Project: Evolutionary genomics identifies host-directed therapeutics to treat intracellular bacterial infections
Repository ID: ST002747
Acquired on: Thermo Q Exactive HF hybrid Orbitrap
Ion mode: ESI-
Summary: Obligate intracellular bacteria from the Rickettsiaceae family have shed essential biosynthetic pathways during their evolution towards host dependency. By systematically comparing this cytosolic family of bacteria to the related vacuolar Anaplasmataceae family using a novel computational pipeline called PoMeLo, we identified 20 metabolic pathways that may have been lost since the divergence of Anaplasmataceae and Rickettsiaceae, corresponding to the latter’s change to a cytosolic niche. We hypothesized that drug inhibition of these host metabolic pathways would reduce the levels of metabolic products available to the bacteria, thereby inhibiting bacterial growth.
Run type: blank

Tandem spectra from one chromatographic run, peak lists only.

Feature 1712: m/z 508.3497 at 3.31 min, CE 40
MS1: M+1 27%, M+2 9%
61.987 100
89.871 21
152.046 20
301.799 33

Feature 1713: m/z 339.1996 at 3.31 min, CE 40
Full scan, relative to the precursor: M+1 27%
168.215 7
183.011 49
301.774 8
301.808 16
339.199 100

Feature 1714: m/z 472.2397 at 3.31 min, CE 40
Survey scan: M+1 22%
61.987 100
169.959 16
301.784 26
368.715 16

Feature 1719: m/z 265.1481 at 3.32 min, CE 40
53.989 4
96.959 100
111.983 4
127.047 5
265.148 90

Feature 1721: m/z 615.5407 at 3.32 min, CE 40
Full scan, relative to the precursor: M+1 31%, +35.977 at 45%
101.995 14
118.955 13
172.137 17
283.264 100
301.800 22
306.851 15
446.197 13

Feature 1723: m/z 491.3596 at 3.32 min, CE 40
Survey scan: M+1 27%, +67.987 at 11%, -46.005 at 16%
72.049 88
101.865 81
133.020 91
235.004 96
382.470 84
391.234 100

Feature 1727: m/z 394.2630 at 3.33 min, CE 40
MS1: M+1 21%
59.013 18
61.987 100
75.010 8
215.891 10
301.796 21
321.934 9

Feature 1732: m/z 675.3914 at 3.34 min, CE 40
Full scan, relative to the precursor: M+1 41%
52.036 13
61.987 100
72.927 13
180.012 13
301.776 17
377.161 14

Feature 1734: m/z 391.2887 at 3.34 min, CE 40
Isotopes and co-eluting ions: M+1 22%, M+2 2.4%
59.013 100

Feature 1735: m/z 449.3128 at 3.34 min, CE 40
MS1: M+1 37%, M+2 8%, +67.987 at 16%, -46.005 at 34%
149.992 66
210.130 70
248.897 74
301.799 100
381.655 65

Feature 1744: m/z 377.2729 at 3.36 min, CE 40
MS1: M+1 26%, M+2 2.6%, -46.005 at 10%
60.268 65
95.847 86
244.625 83
300.829 91
301.804 100

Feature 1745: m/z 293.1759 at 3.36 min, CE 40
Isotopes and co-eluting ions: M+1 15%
96.959 37
134.967 6
135.094 7
136.088 27
177.092 8
192.115 22
193.159 57
205.123 8
220.146 54
221.155 100
236.105 77
249.186 21
293.178 70

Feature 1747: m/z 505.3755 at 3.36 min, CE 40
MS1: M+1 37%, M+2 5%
59.013 100
218.157 7
264.176 7
301.797 10
400.491 9
445.355 9

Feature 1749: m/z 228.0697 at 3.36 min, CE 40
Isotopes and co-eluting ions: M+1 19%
92.050 20
113.094 10
141.000 26
156.012 76
228.070 100

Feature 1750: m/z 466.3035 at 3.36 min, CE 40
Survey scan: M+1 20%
58.740 60
60.721 63
61.987 95
86.862 62
99.440 60
301.792 100

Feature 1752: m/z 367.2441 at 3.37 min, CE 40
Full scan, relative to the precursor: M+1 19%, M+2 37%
51.959 67
59.013 64
301.776 100
319.310 62
326.231 52

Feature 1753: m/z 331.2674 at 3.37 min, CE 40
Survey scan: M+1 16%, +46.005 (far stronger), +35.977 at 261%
59.013 9
86.021 6
188.830 7
295.246 15
301.779 11
301.810 8
313.256 19
331.268 100

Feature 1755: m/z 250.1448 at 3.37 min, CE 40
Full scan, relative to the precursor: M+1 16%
61.987 8
71.792 7
87.126 8
87.836 7
95.843 9
96.615 7
104.504 7
123.848 8
250.145 100

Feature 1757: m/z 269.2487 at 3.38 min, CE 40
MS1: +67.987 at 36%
212.942 9
269.249 100

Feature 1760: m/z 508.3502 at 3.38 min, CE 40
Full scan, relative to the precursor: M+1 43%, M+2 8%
61.987 100
93.405 18
238.648 20
301.790 43
321.228 21

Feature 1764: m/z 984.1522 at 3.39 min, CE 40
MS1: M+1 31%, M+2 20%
111.925 72
301.802 100
631.483 73
790.547 73
838.186 72
856.623 85

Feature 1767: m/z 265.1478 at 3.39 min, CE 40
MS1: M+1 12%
63.140 4
66.173 4
84.154 4
96.959 92
127.306 5
148.200 5
214.697 4
265.148 100

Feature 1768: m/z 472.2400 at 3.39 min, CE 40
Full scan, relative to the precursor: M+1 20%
61.987 100
159.807 16
301.788 24
354.200 19
403.893 16

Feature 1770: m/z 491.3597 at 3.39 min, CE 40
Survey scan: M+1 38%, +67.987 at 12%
51.106 41
77.637 40
139.023 36
150.782 32
301.788 100

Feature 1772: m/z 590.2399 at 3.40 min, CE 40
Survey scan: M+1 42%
68.995 100
112.985 80
198.126 32
219.855 25
301.783 41

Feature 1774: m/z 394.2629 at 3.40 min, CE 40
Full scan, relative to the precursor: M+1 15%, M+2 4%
59.013 11
61.987 100
99.979 10
215.888 10
290.154 8
301.764 8
301.802 25

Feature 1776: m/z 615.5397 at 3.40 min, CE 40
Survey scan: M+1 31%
216.206 17
278.102 18
283.264 100
301.789 43
381.972 16
576.773 16
587.472 18
590.934 15

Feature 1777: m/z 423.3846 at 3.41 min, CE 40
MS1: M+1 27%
107.932 7
117.106 7
301.798 11
304.297 10
423.385 100

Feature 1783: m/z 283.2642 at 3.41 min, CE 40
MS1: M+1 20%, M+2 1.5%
283.167 1
283.264 100
283.340 1

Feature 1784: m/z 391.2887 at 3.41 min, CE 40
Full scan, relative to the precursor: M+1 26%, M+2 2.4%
59.013 100
